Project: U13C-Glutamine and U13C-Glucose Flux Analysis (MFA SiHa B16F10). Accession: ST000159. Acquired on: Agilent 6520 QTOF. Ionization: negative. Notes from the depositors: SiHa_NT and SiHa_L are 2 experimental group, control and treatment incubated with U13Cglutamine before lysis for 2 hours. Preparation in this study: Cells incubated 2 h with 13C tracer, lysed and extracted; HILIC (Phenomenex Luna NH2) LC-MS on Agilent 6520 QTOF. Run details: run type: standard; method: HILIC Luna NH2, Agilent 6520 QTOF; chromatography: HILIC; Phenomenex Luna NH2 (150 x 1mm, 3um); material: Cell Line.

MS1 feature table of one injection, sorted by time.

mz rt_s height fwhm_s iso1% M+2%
514.512 1785 1.0e3 5 - -
367.372 1785 1.0e3 10 - -
175.019 1786 1.4e3 12 - -
443.308 1786 1.1e3 11 - -
335.186 1788 1.1e3 12 - -
451.329 1788 9.5e2 21 - -
391.392 1789 1.1e3 13 36 -
337.020 1790 2.0e3 30 - -
907.272 1790 9.7e2 27 - -
441.140 1791 2.2e3 15 - -
155.003 1791 1.5e3 30 - -
274.149 1791 1.3e3 12 - -
465.471 1792 2.3e3 30 - -
292.996 1792 1.6e3 11 24 -
211.009 1792 1.3e3 12 - -
382.303 1792 9.5e2 12 - -
259.015 1793 1.9e3 12 - -
473.139 1793 1.9e3 25 - -
441.290 1793 1.3e3 17 - -
513.490 1793 1.1e3 30 - -
349.369 1793 9.9e2 20 - -
211.141 1793 9.3e2 25 - -
229.074 1794 2.2e3 16 - -
882.265 1794 1.8e3 21 - -
339.242 1794 1.4e3 21 - -
373.109 1795 2.5e3 13 - -
274.153 1795 1.0e3 15 - -
331.032 1797 1.1e3 8 - -
345.214 1798 1.3e3 30 - -
176.109 1798 1.2e3 20 - -
397.006 1801 1.0e3 30 - -
958.315 1802 1.7e3 17 - -
249.243 1802 1.1e3 9 - -
375.430 1803 9.7e2 8 - -
292.997 1804 1.7e3 14 - -
175.019 1804 1.6e3 14 - -
211.008 1804 1.5e3 14 - -
289.159 1804 1.1e3 8 - -
335.183 1804 1.1e3 11 - -
163.042 1805 1.8e3 30 - -
